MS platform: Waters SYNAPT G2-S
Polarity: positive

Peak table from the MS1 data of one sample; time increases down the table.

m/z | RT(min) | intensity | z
325.3272 | 8.58 | 3.8e2 | -
169.0976 | 8.58 | 3.8e2 | -
401.2134 | 8.58 | 3.7e2 | -
678.4729 | 8.58 | 2.9e2 | -
283.2621 | 8.64 | 6.4e2 | -
225.1323 | 8.64 | 5.6e2 | -
750.5640 | 8.64 | 5.6e2 | -
179.1178 | 8.64 | 5.3e2 | -
146.0812 | 8.64 | 5.2e2 | -
477.2974 | 8.64 | 5.2e2 | -
254.1392 | 8.64 | 5.1e2 | -
703.5051 | 8.64 | 4.4e2 | -
441.2958 | 8.64 | 3.6e2 | -
195.1115 | 8.69 | 7.0e2 | -
365.2775 | 8.69 | 6.5e2 | -
251.1496 | 8.69 | 6.3e2 | -
413.2659 | 8.69 | 6.2e2 | -
282.2061 | 8.69 | 5.9e2 | -
308.2291 | 8.69 | 5.4e2 | -
759.5590 | 8.69 | 5.1e2 | -
250.1789 | 8.69 | 5.0e2 | -
843.6555 | 8.69 | 4.7e2 | -
341.3520 | 8.69 | 4.4e2 | -
201.1609 | 8.69 | 3.9e2 | -
817.6435 | 8.77 | 6.9e2 | -
238.1795 | 8.77 | 6.6e2 | -
371.0639 | 8.77 | 5.6e2 | -
152.0706 | 8.77 | 5.4e2 | -
830.6544 | 8.77 | 5.4e2 | -
351.1031 | 8.77 | 5.3e2 | -
839.6535 | 8.77 | 5.3e2 | -
458.2716 | 8.77 | 4.8e2 | -
256.2620 | 8.77 | 4.8e2 | -
228.1017 | 8.77 | 4.7e2 | -
705.5034 | 8.77 | 4.6e2 | -
445.1173 | 8.77 | 4.4e2 | -
264.1949 | 8.77 | 4.3e2 | -
225.1297 | 8.83 | 7.0e2 | -
708.5087 | 8.83 | 6.7e2 | -
775.6218 | 8.83 | 6.7e2 | -
262.1803 | 8.83 | 5.2e2 | -
836.5956 | 8.83 | 4.9e2 | -
221.1386 | 8.83 | 4.5e2 | -
324.2296 | 8.83 | 3.8e2 | -
133.0635 | 8.83 | 3.5e2 | -
786.6033 | 8.91 | 6.7e2 | -
331.2063 | 8.91 | 6.4e2 | -
200.1290 | 8.91 | 5.6e2 | -
135.0443 | 8.91 | 5.2e2 | -
400.9833 | 8.91 | 5.0e2 | -
732.5366 | 8.91 | 4.9e2 | -
261.1950 | 8.91 | 4.9e2 | -
679.4528 | 8.91 | 4.6e2 | -
814.6116 | 8.91 | 4.5e2 | -
309.1788 | 8.91 | 4.0e2 | -
251.0468 | 8.91 | 3.4e2 | -
277.1914 | 8.97 | 6.5e2 | -
239.1486 | 8.97 | 5.6e2 | -
417.0336 | 8.97 | 5.1e2 | -
523.4697 | 8.97 | 3.8e2 | -
506.2750 | 8.97 | 2.9e2 | -
184.1690 | 9.05 | 5.7e2 | -
311.0808 | 9.05 | 5.6e2 | -
154.1230 | 9.05 | 5.1e2 | -
489.2851 | 9.05 | 5.1e2 | -
298.2004 | 9.05 | 4.8e2 | -
182.1173 | 9.05 | 4.4e2 | -
477.3060 | 9.05 | 3.8e2 | -
265.0189 | 9.05 | 3.8e2 | -
163.0752 | 9.05 | 3.5e2 | -
242.1736 | 9.05 | 3.4e2 | -
847.6955 | 9.05 | 3.0e2 | -
281.1850 | 9.11 | 4.9e2 | -
328.2098 | 9.11 | 4.8e2 | -
234.1331 | 9.11 | 4.8e2 | -
237.0794 | 9.17 | 5.8e2 | -
351.0988 | 9.17 | 5.7e2 | -
268.9778 | 9.17 | 5.7e2 | -
489.0523 | 9.17 | 5.7e2 | -
248.1620 | 9.17 | 5.0e2 | -
633.4821 | 9.17 | 4.9e2 | -
353.2207 | 9.17 | 4.7e2 | -
665.4567 | 9.17 | 4.4e2 | -
814.6324 | 9.25 | 6.3e2 | -
224.1650 | 9.25 | 6.1e2 | -
835.5871 | 9.25 | 5.7e2 | -
242.2836 | 9.25 | 5.7e2 | -
154.0862 | 9.25 | 5.2e2 | -
299.1609 | 9.25 | 5.1e2 | -
786.5909 | 9.25 | 5.1e2 | -
556.4415 | 9.25 | 5.1e2 | -
311.2936 | 9.25 | 4.9e2 | -
593.4477 | 9.25 | 4.8e2 | -
462.2886 | 9.25 | 4.5e2 | -
124.1122 | 9.25 | 4.3e2 | -
267.2070 | 9.25 | 3.5e2 | -
411.2826 | 9.25 | 3.5e2 | -
845.6806 | 9.31 | 6.9e2 | -
837.6127 | 9.31 | 6.8e2 | -
124.0870 | 9.31 | 6.4e2 | -
839.6377 | 9.31 | 6.1e2 | -
842.6555 | 9.31 | 6.0e2 | -
197.1286 | 9.31 | 5.9e2 | -
331.2084 | 9.31 | 5.8e2 | -
184.1805 | 9.31 | 5.7e2 | -
607.3896 | 9.31 | 5.3e2 | -
477.2976 | 9.31 | 5.2e2 | -
305.1566 | 9.31 | 5.1e2 | -
179.1181 | 9.31 | 4.8e2 | -
207.1490 | 9.31 | 3.8e2 | -
208.1330 | 9.39 | 6.9e2 | -
710.2004 | 9.39 | 6.9e2 | -
305.1862 | 9.39 | 6.2e2 | -
324.9854 | 9.39 | 5.6e2 | -
130.0867 | 9.39 | 4.8e2 | -
132.0777 | 9.39 | 4.6e2 | -
799.6109 | 9.39 | 3.8e2 | -
689.1899 | 9.39 | 3.7e2 | -
284.2943 | 9.39 | 3.5e2 | -
556.4352 | 9.45 | 6.7e2 | -
407.3358 | 9.45 | 6.4e2 | -
214.2526 | 9.45 | 6.1e2 | -
206.1293 | 9.45 | 6.0e2 | -
308.2322 | 9.45 | 6.0e2 | -
209.1287 | 9.45 | 5.6e2 | -
348.1565 | 9.45 | 5.5e2 | -
349.1861 | 9.45 | 5.1e2 | -
344.2980 | 9.45 | 4.9e2 | -
506.3137 | 9.45 | 4.7e2 | -
763.2037 | 9.53 | 7.0e2 | -
520.3307 | 9.53 | 6.2e2 | -
181.1333 | 9.53 | 6.1e2 | -
149.0973 | 9.53 | 5.0e2 | -
256.2650 | 9.53 | 4.8e2 | -
731.5292 | 9.53 | 4.7e2 | -
723.5199 | 9.53 | 4.3e2 | -
312.3609 | 9.53 | 4.0e2 | -
177.1269 | 9.53 | 3.2e2 | -
223.0637 | 9.59 | 6.4e2 | -
384.2203 | 9.59 | 5.8e2 | -
210.1591 | 9.59 | 5.6e2 | -
445.2898 | 9.59 | 4.0e2 | -
788.6146 | 9.65 | 7.0e2 | -
815.6345 | 9.65 | 6.1e2 | -
325.1872 | 9.65 | 5.8e2 | -
236.1664 | 9.65 | 5.6e2 | -
234.1844 | 9.65 | 5.4e2 | -
819.6709 | 9.65 | 5.1e2 | -
839.6505 | 9.65 | 5.0e2 | -
644.4923 | 9.65 | 3.4e2 | -
824.5521 | 9.73 | 6.7e2 | -
324.1959 | 9.73 | 5.4e2 | -
320.2935 | 9.73 | 4.6e2 | -
459.2719 | 9.73 | 4.6e2 | -
182.1177 | 9.73 | 4.5e2 | -
812.6004 | 9.73 | 4.3e2 | -
347.1741 | 9.73 | 4.1e2 | -
118.0655 | 9.73 | 3.7e2 | -
219.1863 | 9.79 | 6.9e2 | -
225.1960 | 9.79 | 5.5e2 | -
242.1847 | 9.79 | 5.4e2 | -
149.0596 | 9.79 | 5.2e2 | -
551.4992 | 9.79 | 5.1e2 | -
237.2323 | 9.79 | 4.6e2 | -
136.0619 | 9.79 | 4.6e2 | -
733.5229 | 9.79 | 4.3e2 | -
309.1894 | 9.87 | 7.0e2 | -
773.5735 | 9.87 | 5.2e2 | -
652.4064 | 9.87 | 5.2e2 | -
196.1316 | 9.87 | 4.9e2 | -
153.0910 | 9.87 | 4.8e2 | -
335.1672 | 9.87 | 4.2e2 | -
340.2212 | 9.87 | 4.2e2 | -
327.0780 | 9.87 | 4.1e2 | -
248.1637 | 9.87 | 4.0e2 | -
354.2836 | 9.87 | 3.8e2 | -
533.3117 | 9.87 | 2.9e2 | -
564.3571 | 9.93 | 6.1e2 | -
693.1777 | 9.93 | 5.9e2 | -
538.1616 | 9.93 | 4.5e2 | -
832.6996 | 9.93 | 4.4e2 | -
193.1445 | 9.93 | 3.8e2 | -
750.5595 | 10.01 | 6.1e2 | -
166.1589 | 10.01 | 6.0e2 | -
229.1543 | 10.01 | 5.9e2 | -
439.2005 | 10.01 | 5.8e2 | -
294.1532 | 10.01 | 4.7e2 | -
251.0483 | 10.01 | 4.1e2 | -
209.0111 | 10.01 | 4.0e2 | -
233.0772 | 10.01 | 3.8e2 | -
775.6081 | 10.01 | 3.6e2 | -
340.1941 | 10.01 | 3.6e2 | -
166.0866 | 10.01 | 3.3e2 | -
324.2021 | 10.07 | 6.8e2 | -
459.2788 | 10.07 | 6.5e2 | -
181.1584 | 10.07 | 5.2e2 | -
446.1345 | 10.07 | 4.2e2 | -
125.0598 | 10.07 | 3.2e2 | -
292.1911 | 10.12 | 7.0e2 | -
119.0886 | 10.12 | 6.3e2 | -
506.3154 | 10.12 | 6.1e2 | -
515.5368 | 10.12 | 5.9e2 | -
550.3378 | 10.12 | 3.8e2 | -
211.1076 | 10.12 | 3.8e2 | -
182.1912 | 10.20 | 6.7e2 | -
283.1780 | 10.20 | 6.6e2 | -
159.1134 | 10.20 | 6.3e2 | -
228.1712 | 10.20 | 6.1e2 | -
268.9780 | 10.20 | 5.7e2 | -
199.1328 | 10.20 | 5.3e2 | -
789.6181 | 10.20 | 5.1e2 | -
212.2004 | 10.20 | 4.8e2 | -
279.2070 | 10.20 | 4.3e2 | -
268.2995 | 10.20 | 4.2e2 | -
328.2058 | 10.20 | 4.1e2 | -
271.2028 | 10.20 | 3.8e2 | -
760.5759 | 10.20 | 3.5e2 | -
326.9650 | 10.26 | 7.0e2 | -
285.3358 | 10.26 | 5.8e2 | -
170.1286 | 10.26 | 5.7e2 | -
261.1961 | 10.26 | 5.5e2 | -
551.3269 | 10.26 | 4.9e2 | -
228.0914 | 10.26 | 4.9e2 | -
347.3134 | 10.26 | 4.7e2 | -
811.5829 | 10.26 | 4.6e2 | -
155.1175 | 10.26 | 3.9e2 | -
483.2178 | 10.26 | 3.5e2 | -
146.1175 | 10.34 | 6.3e2 | -
125.1077 | 10.34 | 6.2e2 | -
365.2752 | 10.34 | 6.1e2 | -
171.1138 | 10.34 | 5.0e2 | -
379.1930 | 10.34 | 5.0e2 | -
261.1934 | 10.34 | 3.9e2 | -
269.1524 | 10.34 | 3.9e2 | -
284.2950 | 10.34 | 3.5e2 | -
467.2433 | 10.34 | 3.4e2 | -
843.6573 | 10.34 | 3.3e2 | -
451.3626 | 10.40 | 5.3e2 | -
832.6725 | 10.40 | 4.6e2 | -
445.1180 | 10.40 | 4.6e2 | -
250.1914 | 10.40 | 4.6e2 | -
717.5156 | 10.40 | 4.5e2 | -
344.2320 | 10.40 | 4.2e2 | -
133.1015 | 10.40 | 3.3e2 | -
199.1305 | 10.48 | 7.0e2 | -
815.6207 | 10.48 | 6.1e2 | -
430.2431 | 10.48 | 4.8e2 | -
773.5934 | 10.48 | 2.7e2 | -
813.6094 | 10.54 | 5.5e2 | -
264.1955 | 10.54 | 4.5e2 | -
110.0602 | 10.54 | 2.7e2 | -
763.2255 | 10.60 | 5.9e2 | -
788.6126 | 10.60 | 4.3e2 | -
487.5056 | 10.60 | 4.0e2 | -
236.1639 | 10.68 | 5.8e2 | -
331.2084 | 10.68 | 5.4e2 | -
184.1694 | 10.68 | 5.2e2 | -
222.1489 | 10.68 | 4.9e2 | -
746.5537 | 10.68 | 4.5e2 | -
818.6722 | 10.68 | 3.8e2 | -
537.4861 | 10.68 | 3.2e2 | -
176.1281 | 10.74 | 6.9e2 | -
811.5999 | 10.74 | 5.1e2 | -
252.1231 | 10.74 | 3.9e2 | -
235.1811 | 10.74 | 3.8e2 | -
351.0998 | 10.74 | 3.6e2 | -
751.5274 | 10.74 | 3.3e2 | -
723.5006 | 10.82 | 6.8e2 | -
139.1230 | 10.82 | 5.3e2 | -
824.5611 | 10.82 | 4.9e2 | -
254.1385 | 10.82 | 4.7e2 | -
293.1699 | 10.82 | 3.5e2 | -
752.6360 | 10.82 | 2.9e2 | -
613.1861 | 10.88 | 6.8e2 | -
256.2642 | 10.88 | 5.3e2 | -
311.2937 | 10.88 | 4.9e2 | -
226.2163 | 10.88 | 4.8e2 | -
305.1875 | 10.88 | 4.8e2 | -
309.1664 | 10.88 | 4.2e2 | -
303.1688 | 10.88 | 4.1e2 | -
253.1468 | 10.88 | 3.8e2 | -
225.1307 | 10.88 | 3.7e2 | -
151.0965 | 10.88 | 3.5e2 | -
311.0801 | 10.96 | 6.7e2 | -
399.3567 | 10.96 | 6.7e2 | -
309.1855 | 10.96 | 6.1e2 | -
156.0766 | 10.96 | 6.0e2 | -
103.9555 | 10.96 | 5.6e2 | -
324.1976 | 10.96 | 4.8e2 | -
451.3591 | 10.96 | 4.7e2 | -
210.1129 | 10.96 | 4.7e2 | -
224.1629 | 10.96 | 4.3e2 | -
459.2801 | 10.96 | 4.3e2 | -
170.1175 | 10.96 | 3.8e2 | -
313.3207 | 10.96 | 3.3e2 | -
312.3605 | 10.96 | 2.8e2 | -
192.1385 | 11.02 | 6.9e2 | -
430.3860 | 11.02 | 5.6e2 | -
259.2819 | 11.02 | 5.2e2 | -
196.1328 | 11.02 | 4.5e2 | -
607.3957 | 11.02 | 4.3e2 | -
179.1182 | 11.02 | 4.0e2 | -
675.1991 | 11.02 | 2.9e2 | -
465.3458 | 11.08 | 6.5e2 | -
815.6422 | 11.08 | 6.5e2 | -
212.8425 | 11.08 | 5.8e2 | -
459.4704 | 11.08 | 5.2e2 | -
239.1758 | 11.08 | 4.9e2 | -
393.3077 | 11.08 | 4.3e2 | -
250.1917 | 11.08 | 4.1e2 | -
242.2839 | 11.16 | 6.0e2 | -
225.1598 | 11.16 | 5.4e2 | -
222.1699 | 11.16 | 5.3e2 | -
240.1705 | 11.16 | 5.2e2 | -
199.1801 | 11.16 | 5.1e2 | -
349.1823 | 11.16 | 4.9e2 | -
252.1431 | 11.16 | 4.8e2 | -
689.1957 | 11.16 | 4.3e2 | -
540.4424 | 11.16 | 3.9e2 | -
344.2971 | 11.16 | 3.6e2 | -
164.1281 | 11.16 | 3.5e2 | -
413.2643 | 11.21 | 6.7e2 | -
489.2900 | 11.21 | 6.6e2 | -
750.5560 | 11.21 | 6.0e2 | -
223.0639 | 11.21 | 6.0e2 | -
817.6704 | 11.21 | 5.5e2 | -
277.1889 | 11.21 | 4.7e2 | -
564.3619 | 11.21 | 4.3e2 | -
354.2836 | 11.21 | 3.9e2 | -
432.2783 | 11.29 | 6.6e2 | -
287.1636 | 11.29 | 4.4e2 | -
271.2021 | 11.29 | 4.4e2 | -
495.2640 | 11.29 | 4.1e2 | -
842.6658 | 11.29 | 3.6e2 | -
284.2935 | 11.29 | 3.5e2 | -
310.2189 | 11.29 | 2.6e2 | -
600.4648 | 11.35 | 6.6e2 | -
839.6240 | 11.35 | 5.5e2 | -
228.0892 | 11.35 | 4.9e2 | -
305.1580 | 11.35 | 4.7e2 | -
129.1390 | 11.35 | 4.3e2 | -
585.3529 | 11.35 | 3.8e2 | -
489.0571 | 11.35 | 3.8e2 | -
594.3681 | 11.35 | 3.0e2 | -
829.6594 | 11.43 | 5.5e2 | -
241.1539 | 11.43 | 5.4e2 | -
550.3410 | 11.43 | 5.1e2 | -
206.1382 | 11.43 | 4.8e2 | -
265.1401 | 11.43 | 4.7e2 | -
349.3297 | 11.43 | 4.6e2 | -
496.4193 | 11.43 | 4.6e2 | -
665.4574 | 11.43 | 4.3e2 | -
837.2497 | 11.43 | 3.9e2 | -
383.2529 | 11.43 | 3.8e2 | -
175.1328 | 11.43 | 3.5e2 | -
439.1950 | 11.49 | 6.9e2 | -
512.4190 | 11.49 | 4.9e2 | -
708.5113 | 11.49 | 4.1e2 | -
477.2939 | 11.49 | 3.9e2 | -
347.1725 | 11.49 | 3.8e2 | -
761.5996 | 11.49 | 3.7e2 | -
644.4908 | 11.49 | 3.6e2 | -
266.1593 | 11.55 | 6.0e2 | -
111.0918 | 11.55 | 5.9e2 | -
388.2529 | 11.55 | 4.3e2 | -
732.5464 | 11.55 | 3.6e2 | -
200.1389 | 11.63 | 6.2e2 | -
407.2030 | 11.63 | 5.8e2 | -
407.3328 | 11.63 | 5.3e2 | -
256.2638 | 11.63 | 5.2e2 | -
268.9776 | 11.63 | 4.5e2 | -
824.5543 | 11.63 | 4.2e2 | -
318.2806 | 11.63 | 3.9e2 | -
248.1650 | 11.63 | 3.4e2 | -
363.1650 | 11.63 | 2.4e2 | -
153.1385 | 11.69 | 5.2e2 | -
181.1578 | 11.69 | 3.9e2 | -
526.4293 | 11.69 | 2.7e2 | -
160.9014 | 11.77 | 6.7e2 | -
322.2148 | 11.77 | 6.6e2 | -
363.3084 | 11.77 | 5.8e2 | -
538.1625 | 11.77 | 4.7e2 | -
788.5997 | 11.77 | 4.4e2 | -
341.3515 | 11.77 | 4.2e2 | -
829.6505 | 11.77 | 3.9e2 | -
221.1381 | 11.83 | 5.3e2 | -
483.2184 | 11.83 | 4.2e2 | -
246.1821 | 11.83 | 4.1e2 | -
337.1711 | 11.83 | 4.0e2 | -
125.0593 | 11.83 | 3.5e2 | -
207.1489 | 11.83 | 3.4e2 | -
170.1288 | 11.91 | 6.5e2 | -
815.6291 | 11.91 | 6.4e2 | -
239.1489 | 11.91 | 6.4e2 | -
564.3554 | 11.91 | 5.1e2 | -
162.1121 | 11.91 | 3.5e2 | -
760.5701 | 11.91 | 3.2e2 | -
351.0978 | 11.91 | 3.0e2 | -
652.4095 | 11.97 | 6.6e2 | -
371.2536 | 11.97 | 6.4e2 | -
